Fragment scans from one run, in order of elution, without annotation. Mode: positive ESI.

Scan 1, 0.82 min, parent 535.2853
535.2866 (40)  331.1957 (19)  244.1651 (100)  227.1400 (21)
205.0987 (20)  159.0735 (19)  147.1126 (24)  130.0858 (26)
129.1004 (23)  110.0712 (21)

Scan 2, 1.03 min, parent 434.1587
360.0822 (17)  201.1246 (15)  188.0700 (19)  186.0486 (17)
185.0559 (12)  184.0516 (100)  182.0404 (9)  171.0734 (15)
159.0898 (12)  116.0711 (9)

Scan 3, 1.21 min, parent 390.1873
309.1776 (43)  307.1620 (60)  231.0963 (60)  230.1380 (100)
197.1264 (55)  195.0755 (50)  167.0800 (84)  132.1011 (47)
116.0694 (53)  102.0567 (41)

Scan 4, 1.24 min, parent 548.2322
365.1490 (20)  318.1772 (20)  311.1340 (29)  310.1274 (100)
292.1166 (56)  264.1205 (55)  244.0981 (22)  166.0870 (26)
144.0771 (22)  143.0692 (33)

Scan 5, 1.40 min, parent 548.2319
355.1905 (26)  310.1277 (90)  293.1179 (20)  292.1172 (100)
264.1218 (72)  215.1392 (22)  202.0881 (20)  201.1207 (21)
198.0908 (33)  120.0800 (21)

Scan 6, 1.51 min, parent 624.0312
624.0312 (3)  622.0284 (100)  558.0167 (6)  540.0062 (14)
477.9873 (5)  475.9929 (3)  455.9859 (2)  415.9683 (2)
413.9776 (2)  393.9694 (2)

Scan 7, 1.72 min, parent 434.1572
360.0797 (31)  218.1242 (15)  217.1194 (10)  200.0470 (11)
187.1435 (14)  186.0473 (42)  185.0567 (23)  184.0514 (100)
182.0353 (12)  132.1086 (10)

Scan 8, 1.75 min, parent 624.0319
622.0291 (100)  558.0146 (5)  540.0059 (14)  477.9879 (5)
475.9918 (5)  455.9854 (5)  415.9727 (2)  413.9755 (2)
393.9702 (3)  331.9531 (3)

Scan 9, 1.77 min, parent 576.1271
416.0836 (45)  415.0786 (62)  398.0721 (31)  397.0689 (100)
327.0984 (51)  254.0319 (64)  236.0216 (91)  218.0118 (60)
210.0413 (61)  192.0333 (52)

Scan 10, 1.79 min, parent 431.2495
229.1545 (37)  218.1171 (17)  217.1168 (60)  215.1394 (34)
200.0447 (16)  187.1428 (100)  185.0889 (18)  184.0512 (82)
130.0686 (18)  110.0741 (17)

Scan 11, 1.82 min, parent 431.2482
360.0808 (13)  229.1551 (22)  218.1203 (18)  217.1180 (100)
215.1379 (25)  187.1445 (64)  187.1053 (21)  184.0510 (59)
136.0726 (15)  105.0305 (21)

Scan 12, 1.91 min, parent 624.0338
624.0343 (4)  622.0286 (100)  558.0164 (5)  540.0042 (13)
477.9889 (6)  475.9942 (3)  455.9867 (2)  413.9750 (2)
393.9692 (3)  331.9534 (2)

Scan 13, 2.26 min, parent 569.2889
353.2058 (11)  324.1972 (20)  323.1955 (100)  277.1900 (16)
263.1424 (9)  245.1835 (10)  211.1105 (8)  210.1091 (10)
196.1297 (10)  164.1067 (19)

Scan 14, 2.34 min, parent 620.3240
558.0146 (30)  541.0069 (13)  540.0053 (100)  477.9877 (41)
475.9942 (27)  455.9890 (19)  415.9755 (14)  413.9744 (13)
393.9682 (18)  331.9539 (15)

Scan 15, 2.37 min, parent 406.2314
371.2165 (47)  353.2072 (41)  324.2000 (71)  323.1949 (100)
245.1138 (85)  230.1382 (96)  212.1254 (67)  168.1011 (62)
164.1048 (86)  129.1019 (77)

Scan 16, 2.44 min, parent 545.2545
286.1734 (31)  230.1541 (28)  230.0761 (20)  229.1541 (100)
213.1236 (19)  187.1072 (24)  185.0521 (20)  173.0555 (22)
155.0801 (31)  136.0750 (17)

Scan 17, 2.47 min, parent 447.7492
342.1637 (39)  328.1866 (41)  259.1213 (39)  231.1345 (100)
229.1168 (43)  201.1247 (39)  185.1288 (86)  136.0744 (31)
129.1005 (40)  116.0673 (33)

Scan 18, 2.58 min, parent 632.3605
632.3599 (100)  596.3384 (22)  578.3340 (22)  470.3052 (45)
328.1483 (24)  239.1487 (31)  213.0866 (33)  177.1050 (25)
157.0976 (23)  110.0750 (23)

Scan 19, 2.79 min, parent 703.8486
619.2960 (24)  618.7972 (31)  533.7634 (18)  396.1933 (23)
339.1648 (26)  268.1253 (23)  189.0854 (100)  186.1234 (18)
171.0766 (25)  129.1021 (26)

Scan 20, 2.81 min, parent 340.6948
266.0025 (9)  264.0104 (13)  187.0507 (8)  186.0486 (82)
185.0557 (14)  184.0520 (100)  183.1090 (7)  164.1146 (7)
132.0561 (23)  130.0838 (6)

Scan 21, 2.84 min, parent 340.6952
264.0110 (9)  186.0494 (60)  185.0541 (16)  184.0517 (100)
166.0949 (14)  148.0778 (13)  132.0561 (11)  131.0475 (9)
116.0678 (12)  110.0709 (10)

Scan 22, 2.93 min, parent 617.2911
540.0070 (48)  511.2475 (49)  414.1929 (68)  399.1862 (45)
300.1176 (100)  268.1286 (80)  244.1290 (71)  171.0750 (55)
155.0792 (69)  141.1028 (46)

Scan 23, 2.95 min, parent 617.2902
512.2494 (51)  511.2521 (48)  414.1971 (67)  325.1517 (58)
300.1162 (94)  268.1281 (71)  244.1297 (92)  171.0748 (100)
155.0816 (53)  143.0803 (41)

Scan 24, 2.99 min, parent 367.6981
302.1749 (16)  245.1690 (25)  244.1652 (100)  197.1270 (53)
169.1333 (87)  147.1123 (44)  136.0747 (61)  130.0844 (20)
129.1008 (42)  104.0531 (22)

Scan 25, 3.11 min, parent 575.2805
471.2194 (47)  396.1859 (47)  301.1516 (45)  247.0611 (44)
229.1153 (42)  215.1398 (58)  213.0827 (42)  189.0867 (43)
171.0767 (100)  155.0804 (47)

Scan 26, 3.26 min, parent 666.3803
666.3802 (29)  480.2734 (9)  383.2231 (9)  294.1793 (12)
285.1640 (22)  284.1595 (100)  252.1320 (10)  226.1155 (9)
211.1446 (11)  187.1069 (37)

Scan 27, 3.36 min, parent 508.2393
285.1642 (12)  284.1596 (100)  263.1379 (12)  223.1098 (12)
213.1238 (25)  201.1224 (15)  187.1067 (81)  136.0741 (11)
121.0818 (11)  120.0798 (20)

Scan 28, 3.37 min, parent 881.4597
881.4568 (15)  657.2957 (8)  656.2958 (29)  655.2925 (100)
559.2444 (6)  558.2390 (23)  508.2400 (5)  461.1882 (9)
227.1749 (7)  195.1111 (4)

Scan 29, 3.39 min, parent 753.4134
553.2968 (13)  526.2480 (5)  470.2600 (6)  452.2502 (8)
285.1621 (14)  284.1601 (100)  270.1466 (5)  252.1328 (12)
187.1074 (20)  181.0958 (12)

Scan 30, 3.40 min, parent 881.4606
881.4564 (16)  657.2961 (10)  656.2953 (40)  655.2927 (100)
558.2404 (29)  461.1856 (9)  421.2838 (4)  227.1738 (6)
138.0530 (4)  126.0541 (6)

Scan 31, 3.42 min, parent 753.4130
553.2964 (8)  470.2587 (5)  452.2492 (9)  285.1626 (15)
284.1601 (100)  270.1432 (7)  252.1332 (11)  199.1067 (6)
187.1072 (23)  181.0970 (10)

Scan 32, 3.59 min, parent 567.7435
338.0835 (4)  287.0165 (13)  286.0221 (11)  285.0202 (99)
229.1533 (5)  181.0501 (3)  177.0541 (6)  157.0140 (7)
156.0112 (100)  108.0446 (10)

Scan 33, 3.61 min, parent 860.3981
714.3287 (38)  601.2448 (46)  432.2087 (36)  429.1993 (34)
387.1511 (58)  330.1283 (100)  260.1609 (68)  215.1015 (78)
187.1081 (81)  147.0766 (52)

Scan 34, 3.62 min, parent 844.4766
844.4734 (51)  769.4469 (84)  670.3806 (45)  543.2735 (48)
455.2848 (51)  444.2088 (54)  326.2416 (50)  227.1746 (100)
216.0977 (49)  199.1813 (67)

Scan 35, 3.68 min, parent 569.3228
328.1606 (31)  272.1702 (23)  255.1441 (29)  230.0945 (15)
229.0927 (100)  212.1018 (11)  212.0658 (43)  201.0984 (22)
184.0713 (36)  181.0971 (11)

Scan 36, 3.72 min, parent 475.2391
247.1284 (13)  229.1182 (16)  202.1260 (15)  201.1229 (100)
187.1096 (8)  183.1124 (12)  173.1273 (19)  156.1021 (13)
141.1016 (14)  132.1013 (9)

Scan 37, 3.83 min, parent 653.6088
341.2206 (38)  228.1346 (38)  215.1403 (38)  203.0991 (32)
200.1406 (25)  188.1466 (24)  187.1419 (100)  175.1155 (38)
159.0906 (33)  120.0794 (38)

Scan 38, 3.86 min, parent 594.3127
366.1658 (38)  303.0497 (28)  289.0703 (47)  280.1393 (26)
279.1348 (100)  277.1194 (38)  217.0820 (47)  189.0856 (33)
185.1645 (35)  185.0932 (29)

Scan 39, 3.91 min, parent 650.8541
583.3542 (39)  392.1541 (42)  327.2021 (21)  278.1131 (60)
272.1685 (51)  261.0886 (26)  255.1433 (35)  233.0927 (34)
229.0928 (23)  136.0755 (100)

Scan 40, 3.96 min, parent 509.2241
282.1162 (16)  281.1132 (89)  235.1068 (72)  229.1162 (24)
201.1228 (100)  187.1060 (15)  185.0900 (13)  166.0856 (61)
155.1165 (12)  120.0804 (38)

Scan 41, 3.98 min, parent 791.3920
791.3921 (22)  434.2001 (27)  359.1984 (20)  358.1960 (100)
333.1560 (16)  276.1339 (34)  227.1020 (42)  199.1065 (21)
165.1016 (20)  120.0795 (24)

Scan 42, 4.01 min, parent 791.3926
791.3900 (37)  434.2014 (30)  359.1978 (34)  358.1956 (100)
333.1564 (37)  276.1325 (62)  261.1425 (31)  227.1010 (68)
199.1089 (25)  120.0794 (28)

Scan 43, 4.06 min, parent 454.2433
454.2419 (12)  278.2118 (10)  260.2006 (9)  229.1179 (10)
222.0960 (14)  215.1418 (10)  201.1242 (15)  135.0794 (15)
122.0674 (16)  121.0644 (100)

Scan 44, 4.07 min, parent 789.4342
652.3646 (21)  557.2919 (21)  456.2462 (30)  440.2135 (15)
358.1799 (22)  357.1745 (93)  329.1815 (18)  244.0919 (100)
226.0795 (14)  216.0971 (20)

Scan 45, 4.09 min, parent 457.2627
230.1189 (6)  229.1532 (16)  229.1177 (25)  215.1379 (18)
202.1256 (11)  201.1223 (100)  136.0751 (11)  122.0670 (7)
121.0647 (14)  116.0693 (18)

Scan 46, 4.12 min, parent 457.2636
230.1224 (10)  229.1546 (19)  229.1173 (32)  215.1385 (18)
202.1252 (15)  201.1225 (100)  155.1176 (9)  136.0719 (11)
121.0641 (13)  116.0706 (28)

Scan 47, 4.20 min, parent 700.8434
698.3605 (85)  697.3599 (100)  669.3169 (77)  553.2282 (88)
418.2084 (57)  390.2140 (85)  319.1378 (68)  309.1554 (55)
259.1468 (60)  157.0948 (55)

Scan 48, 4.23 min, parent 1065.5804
1065.5814 (38)  841.4159 (14)  840.4163 (52)  839.4129 (100)
743.3644 (9)  742.3638 (16)  645.3063 (6)  637.2872 (9)
204.0889 (13)  138.0557 (8)

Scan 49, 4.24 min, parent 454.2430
332.0975 (26)  314.0873 (9)  278.2115 (8)  260.1993 (8)
222.0963 (11)  215.1420 (7)  164.0703 (13)  135.0812 (8)
122.0673 (7)  121.0646 (100)

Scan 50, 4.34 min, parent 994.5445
994.5422 (20)  770.3833 (10)  769.3790 (40)  768.3765 (100)
672.3273 (7)  671.3228 (16)  574.2698 (4)  508.2390 (4)
227.1741 (4)  126.0539 (4)

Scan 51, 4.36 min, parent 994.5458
994.5454 (20)  770.3804 (11)  769.3795 (45)  768.3773 (100)
672.3279 (5)  671.3242 (17)  637.2804 (4)  574.2718 (7)
508.2415 (4)  227.1735 (3)

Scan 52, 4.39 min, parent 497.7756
411.1887 (37)  383.1920 (37)  243.1342 (40)  229.1552 (49)
227.1744 (36)  199.1795 (100)  195.1127 (44)  177.0515 (30)
132.1011 (52)  126.0523 (56)

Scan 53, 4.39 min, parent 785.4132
785.4133 (100)  383.0952 (11)  374.2136 (11)  364.2119 (12)
361.1608 (13)  332.1036 (17)  205.0974 (20)  156.0798 (16)
133.0844 (12)  110.0709 (14)

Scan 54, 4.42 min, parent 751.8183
585.2226 (12)  373.1512 (21)  316.1876 (14)  276.1343 (14)
245.1132 (37)  231.1106 (15)  215.1385 (64)  187.1436 (100)
173.1294 (11)  120.0784 (12)

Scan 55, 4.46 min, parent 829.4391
829.4386 (100)  615.2682 (7)  599.1257 (7)  499.2457 (7)
303.1666 (7)  274.0966 (10)  244.1268 (7)  173.1268 (6)
159.0856 (8)  151.0359 (7)

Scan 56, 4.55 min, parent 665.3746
665.3771 (24)  364.2322 (78)  346.2232 (100)  302.1450 (22)
287.0539 (28)  251.1499 (63)  229.1523 (28)  223.1550 (61)
190.0464 (18)  178.1346 (25)

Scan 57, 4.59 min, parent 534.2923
359.2668 (6)  287.0565 (8)  236.1716 (18)  235.1693 (52)
229.1540 (8)  218.1604 (27)  217.2103 (7)  217.1573 (100)
199.1761 (8)  159.0911 (9)

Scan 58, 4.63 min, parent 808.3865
531.2642 (24)  530.2593 (27)  502.2627 (21)  432.1930 (19)
431.1910 (62)  360.1554 (24)  279.1320 (100)  268.1648 (36)
235.1077 (33)  169.0952 (41)

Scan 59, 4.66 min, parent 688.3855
443.2480 (31)  330.1630 (53)  313.1624 (48)  312.1539 (100)
284.1589 (38)  229.1188 (46)  227.1725 (30)  217.0810 (72)
199.0695 (38)  177.0589 (30)

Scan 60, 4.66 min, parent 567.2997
567.2988 (100)  565.7980 (20)  564.7927 (31)  564.2876 (43)
437.2332 (16)  187.1445 (17)  137.0573 (17)  126.0536 (16)
120.0811 (16)  110.0714 (22)

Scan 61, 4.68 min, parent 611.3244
611.3240 (100)  609.3184 (23)  608.8144 (20)  505.2545 (16)
201.1227 (16)  183.1469 (12)  177.0530 (31)  155.0688 (22)
145.0318 (18)  120.0796 (22)

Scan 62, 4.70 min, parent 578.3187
458.1896 (21)  345.1060 (29)  343.1598 (26)  261.1329 (26)
230.0769 (34)  187.1436 (100)  177.1075 (20)  177.0547 (41)
133.0844 (25)  120.0802 (23)

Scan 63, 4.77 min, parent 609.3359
481.2613 (25)  437.2314 (26)  344.1641 (39)  343.1649 (100)
247.1106 (59)  235.1075 (45)  177.0528 (44)  167.0866 (27)
129.1012 (31)  120.0796 (51)

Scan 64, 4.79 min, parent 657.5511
655.8540 (53)  655.3510 (100)  311.1327 (12)  267.1478 (19)
263.1005 (15)  235.1065 (22)  229.1188 (35)  201.1245 (17)
172.0738 (12)  120.0807 (76)

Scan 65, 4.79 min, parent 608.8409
437.2274 (22)  344.1655 (33)  343.1648 (97)  247.1118 (25)
181.0489 (28)  177.1124 (16)  177.0543 (100)  155.0700 (16)
145.0298 (25)  133.0853 (17)

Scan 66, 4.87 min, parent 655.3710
653.3409 (88)  652.8421 (77)  652.3387 (100)  437.2341 (46)
349.1828 (48)  287.1441 (33)  229.1543 (60)  177.1125 (55)
155.0687 (38)  133.0850 (78)

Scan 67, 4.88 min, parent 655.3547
655.3511 (100)  653.3442 (18)  652.8423 (36)  652.3423 (34)
481.2633 (9)  437.2366 (14)  393.2077 (11)  339.1303 (9)
177.1126 (12)  133.0856 (13)

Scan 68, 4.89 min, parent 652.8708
482.2660 (39)  481.2620 (36)  437.2340 (63)  393.2081 (68)
349.1799 (37)  271.0625 (33)  229.1545 (39)  199.0938 (66)
177.1115 (58)  133.0836 (100)

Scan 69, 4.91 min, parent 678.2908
305.1588 (18)  303.1522 (18)  302.1488 (100)  258.1411 (17)
205.0982 (24)  188.0725 (27)  159.0900 (20)  133.0871 (33)
129.1013 (35)  120.0786 (28)

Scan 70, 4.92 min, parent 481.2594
358.1779 (47)  342.1533 (22)  314.1609 (20)  308.1696 (29)
251.1502 (33)  233.1627 (34)  195.0877 (42)  193.0951 (33)
120.0803 (100)  110.0718 (39)

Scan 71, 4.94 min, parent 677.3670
677.3641 (100)  675.3527 (13)  674.8569 (14)  674.3542 (17)
569.3126 (6)  481.2559 (7)  437.2357 (7)  305.1601 (7)
302.1475 (25)  133.0857 (16)

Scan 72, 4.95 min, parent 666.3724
569.3133 (30)  565.2901 (28)  525.2911 (42)  481.2644 (38)
437.2323 (70)  349.1826 (40)  261.1280 (49)  215.1386 (49)
133.0854 (100)  120.0779 (30)

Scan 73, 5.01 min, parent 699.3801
699.3765 (100)  697.3754 (8)  696.8746 (10)  696.3695 (26)
481.2592 (8)  437.2361 (6)  349.1823 (8)  283.1400 (6)
177.1120 (8)  133.0856 (13)

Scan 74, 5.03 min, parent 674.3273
355.1613 (21)  258.1087 (13)  255.1476 (15)  230.1565 (15)
229.1535 (100)  228.1334 (13)  226.1175 (51)  181.0946 (18)
133.0834 (19)  120.0801 (28)

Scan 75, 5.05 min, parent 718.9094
525.2855 (48)  481.2612 (38)  463.1839 (41)  437.2334 (35)
303.1439 (39)  302.1346 (48)  263.1393 (100)  177.1113 (42)
133.0860 (80)  120.0783 (52)

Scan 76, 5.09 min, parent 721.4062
718.8767 (33)  718.3837 (26)  615.3476 (22)  305.1633 (22)
301.1527 (28)  199.0943 (26)  177.1099 (63)  161.1272 (22)
133.0853 (100)  130.0669 (23)

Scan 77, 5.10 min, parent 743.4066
743.4019 (100)  741.3911 (14)  740.8977 (19)  740.3918 (19)
437.2325 (15)  393.2055 (11)  305.1560 (9)  180.1024 (9)
177.1110 (9)  133.0851 (16)

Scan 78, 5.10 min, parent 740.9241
569.3228 (34)  525.2872 (44)  481.2566 (41)  437.2362 (28)
393.2078 (47)  187.1062 (40)  177.1119 (35)  167.0918 (24)
145.0504 (28)  133.0861 (100)

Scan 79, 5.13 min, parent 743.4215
437.2355 (30)  325.1852 (31)  287.1464 (30)  263.1396 (24)
257.1255 (53)  219.1091 (25)  177.1112 (49)  166.0848 (36)
143.1225 (24)  133.0858 (100)

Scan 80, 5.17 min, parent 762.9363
642.2643 (6)  641.2572 (8)  640.2495 (8)  520.2014 (18)
519.1968 (100)  465.2210 (3)  371.2279 (3)  343.1627 (5)
177.1115 (5)  133.0855 (6)

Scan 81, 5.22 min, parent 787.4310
787.4282 (100)  784.4111 (34)  583.2495 (24)  525.2805 (24)
446.1309 (27)  376.2043 (27)  190.0492 (26)  177.1095 (50)
144.0784 (28)  133.0872 (27)

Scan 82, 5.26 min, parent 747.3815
747.3830 (22)  472.2541 (45)  455.2289 (23)  334.1532 (23)
326.1883 (21)  325.1864 (100)  308.1618 (66)  307.1748 (30)
259.1045 (27)  212.1030 (53)

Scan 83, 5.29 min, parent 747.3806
633.3436 (31)  472.2549 (63)  358.2048 (33)  326.1789 (33)
325.1874 (100)  308.1615 (50)  276.1296 (37)  230.1585 (30)
229.1537 (92)  212.1021 (52)

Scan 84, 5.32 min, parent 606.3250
482.2284 (15)  464.2172 (30)  463.2019 (16)  462.2013 (21)
304.1706 (20)  303.1679 (37)  301.1543 (14)  181.0984 (44)
180.1007 (100)  124.0749 (10)

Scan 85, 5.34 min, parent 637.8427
355.1620 (23)  345.1426 (14)  333.1576 (20)  263.1406 (11)
230.1567 (17)  229.1536 (100)  226.1176 (30)  213.1617 (13)
185.1651 (14)  120.0793 (22)

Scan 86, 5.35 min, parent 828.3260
529.1788 (6)  528.1777 (16)  403.0962 (19)  391.0968 (3)
303.1678 (6)  302.1578 (21)  301.1542 (100)  181.1044 (6)
180.1015 (77)  122.0603 (6)

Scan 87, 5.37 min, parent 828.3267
529.1849 (7)  528.1809 (21)  404.0975 (7)  403.0955 (18)
391.0939 (8)  303.1691 (41)  302.1578 (21)  301.1535 (100)
181.1057 (11)  180.1013 (99)

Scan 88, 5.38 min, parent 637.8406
417.1833 (21)  345.1377 (21)  333.1582 (24)  263.1328 (22)
230.1564 (31)  229.1542 (100)  221.1184 (19)  180.1016 (33)
166.0845 (24)  120.0798 (31)

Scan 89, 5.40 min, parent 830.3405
528.1716 (10)  526.1631 (10)  403.0951 (20)  391.0951 (6)
304.1724 (15)  303.1698 (53)  302.1578 (8)  301.1539 (37)
181.1043 (13)  180.1009 (100)

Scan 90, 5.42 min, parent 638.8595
587.2671 (46)  474.1812 (45)  417.1663 (42)  343.1629 (65)
302.1345 (54)  294.1793 (79)  284.1956 (100)  199.1803 (48)
171.1124 (79)  143.1166 (47)

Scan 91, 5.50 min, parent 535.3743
535.3740 (100)  517.3601 (25)  499.3453 (32)  325.1562 (21)
289.1485 (21)  201.1203 (34)  180.0998 (32)  166.0834 (34)
130.0633 (31)  120.0811 (24)

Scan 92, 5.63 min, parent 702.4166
702.4153 (33)  546.3260 (30)  302.1598 (29)  301.1499 (54)
277.1186 (82)  268.1683 (37)  254.1472 (44)  240.1712 (35)
183.1463 (57)  180.1029 (100)

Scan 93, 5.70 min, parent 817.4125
410.2063 (45)  343.1664 (33)  312.1398 (48)  311.1385 (100)
283.1447 (78)  280.1742 (29)  279.1660 (32)  229.1171 (34)
180.0980 (35)  145.0503 (29)

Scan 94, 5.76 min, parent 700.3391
700.3372 (61)  578.2757 (45)  577.2716 (80)  576.2634 (49)
575.2598 (86)  454.1980 (100)  452.1935 (40)  437.1695 (49)
180.1006 (44)  138.0532 (41)

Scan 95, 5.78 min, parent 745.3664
321.1361 (29)  320.1340 (73)  319.1353 (20)  304.1725 (16)
303.1692 (60)  302.1249 (17)  301.1546 (65)  217.1136 (13)
181.1035 (12)  180.1013 (100)

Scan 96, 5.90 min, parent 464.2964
412.2832 (96)  353.2450 (62)  337.2531 (99)  335.2367 (93)
319.2391 (47)  227.1419 (100)  213.1630 (52)  209.1326 (48)
185.1324 (45)  158.0822 (54)

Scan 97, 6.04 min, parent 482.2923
331.1577 (31)  213.1632 (34)  208.0627 (59)  191.1042 (35)
189.1652 (37)  184.0732 (100)  159.1156 (30)  151.0732 (98)
133.0986 (32)  104.1078 (29)

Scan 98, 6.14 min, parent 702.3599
591.3094 (9)  590.3040 (26)  589.3011 (69)  467.2397 (9)
466.2313 (8)  465.2242 (10)  464.2162 (8)  345.1710 (3)
344.1671 (21)  343.1653 (100)

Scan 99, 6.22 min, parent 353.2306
353.2298 (26)  344.1661 (41)  343.1649 (100)  283.1403 (11)
225.1403 (13)  159.1175 (14)  157.0987 (14)  145.1008 (13)
136.0742 (12)  114.0660 (51)

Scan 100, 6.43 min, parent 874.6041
467.3191 (6)  466.3152 (23)  449.3066 (7)  448.3049 (21)
431.2981 (16)  430.2948 (57)  413.2870 (28)  412.2845 (100)
338.2546 (6)  337.2516 (20)

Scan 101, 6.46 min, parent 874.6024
467.3159 (6)  466.3142 (25)  448.3043 (23)  431.2982 (16)
430.2945 (57)  414.2907 (6)  413.2868 (27)  412.2838 (100)
337.2520 (22)  319.2406 (6)

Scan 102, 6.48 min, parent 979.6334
571.3431 (3)  409.2953 (3)  392.2830 (3)  391.2823 (12)
375.2800 (3)  374.2764 (25)  373.2726 (100)  357.2713 (6)
356.2653 (26)  355.2626 (83)

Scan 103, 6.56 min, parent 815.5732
407.2820 (19)  389.2712 (40)  374.2791 (16)  373.2763 (65)
371.2601 (37)  356.2686 (27)  355.2657 (100)  354.2551 (25)
353.2497 (78)  335.2386 (20)

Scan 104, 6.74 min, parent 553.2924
553.2933 (100)  331.1899 (16)  274.1093 (18)  242.1396 (13)
173.1319 (12)  144.1033 (20)  133.1012 (10)  130.0861 (15)
122.0267 (10)  117.0708 (12)

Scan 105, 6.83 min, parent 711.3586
567.2519 (36)  496.2134 (26)  473.2245 (27)  344.1760 (33)
253.1286 (86)  235.1198 (27)  215.1393 (29)  187.1435 (100)
156.0789 (57)  120.0803 (41)

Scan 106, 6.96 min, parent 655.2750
655.2741 (100)  596.2666 (7)  505.3239 (6)  430.2924 (4)
357.2831 (4)  263.1371 (6)  186.0773 (4)  179.1042 (6)
165.0913 (15)  133.0866 (5)

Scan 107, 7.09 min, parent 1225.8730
819.5893 (10)  818.5884 (32)  817.5844 (42)  800.5748 (9)
799.5724 (21)  391.2846 (20)  374.2784 (75)  373.2772 (100)
356.2674 (47)  355.2657 (83)

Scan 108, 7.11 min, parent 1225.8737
818.5880 (28)  817.5848 (36)  800.5750 (7)  799.5719 (13)
391.2845 (17)  375.2794 (7)  374.2779 (62)  373.2767 (100)
356.2672 (36)  355.2651 (84)

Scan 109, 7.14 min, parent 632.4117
483.2619 (7)  466.2550 (13)  465.2510 (42)  448.2433 (9)
447.2408 (30)  429.2304 (6)  373.2724 (15)  356.2660 (32)
355.2626 (100)  245.1515 (8)

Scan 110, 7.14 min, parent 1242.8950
818.5833 (21)  817.5802 (34)  431.2751 (16)  427.3235 (23)
426.3206 (87)  391.2825 (11)  374.2757 (24)  373.2733 (100)
356.2647 (12)  355.2627 (40)

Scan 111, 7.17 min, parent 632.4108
483.2643 (6)  466.2549 (17)  465.2516 (40)  448.2458 (7)
447.2402 (32)  373.2719 (14)  356.2661 (33)  355.2626 (100)
337.2512 (5)  213.1633 (5)

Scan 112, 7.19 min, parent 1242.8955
818.5843 (19)  817.5821 (34)  431.2755 (19)  427.3236 (22)
426.3206 (82)  391.2841 (16)  374.2759 (23)  373.2735 (100)
356.2647 (11)  355.2621 (44)

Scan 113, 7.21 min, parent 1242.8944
818.5847 (26)  817.5809 (40)  431.2762 (21)  427.3242 (25)
426.3208 (98)  391.2828 (14)  374.2768 (27)  373.2736 (100)
356.2657 (13)  355.2622 (53)

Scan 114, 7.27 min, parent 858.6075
447.2485 (11)  433.3137 (11)  432.3093 (34)  417.3338 (10)
415.3033 (27)  414.2996 (100)  399.3254 (14)  381.3143 (10)
355.2616 (14)  339.2675 (11)

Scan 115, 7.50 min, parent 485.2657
485.2636 (4)  427.1943 (4)  426.1890 (15)  324.1598 (8)
163.1172 (12)  162.1124 (100)  144.1028 (4)  133.0997 (5)
116.0697 (6)  103.0369 (4)

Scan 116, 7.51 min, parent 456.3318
456.3351 (100)  306.1458 (26)  203.1805 (26)  187.1420 (31)
147.1172 (38)  145.1030 (29)  133.1013 (29)  121.1022 (27)
107.0862 (26)  95.0826 (25)

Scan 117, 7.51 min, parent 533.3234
533.3214 (100)  531.3502 (77)  531.2836 (24)  530.3409 (82)
465.2518 (24)  311.2195 (39)  288.1937 (29)  271.1725 (31)
227.1979 (27)  107.0819 (24)

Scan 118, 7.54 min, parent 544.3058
486.2162 (5)  485.2318 (10)  465.2515 (5)  429.2393 (5)
383.1995 (5)  341.1893 (5)  163.1180 (6)  162.1112 (100)
155.0712 (5)  133.1010 (5)

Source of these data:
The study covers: Homo sapiens, Rattus norvegicus
Acquired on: maXis
Preparation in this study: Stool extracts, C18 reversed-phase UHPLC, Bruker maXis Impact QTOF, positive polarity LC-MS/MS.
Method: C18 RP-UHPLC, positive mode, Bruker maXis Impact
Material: stool
Project: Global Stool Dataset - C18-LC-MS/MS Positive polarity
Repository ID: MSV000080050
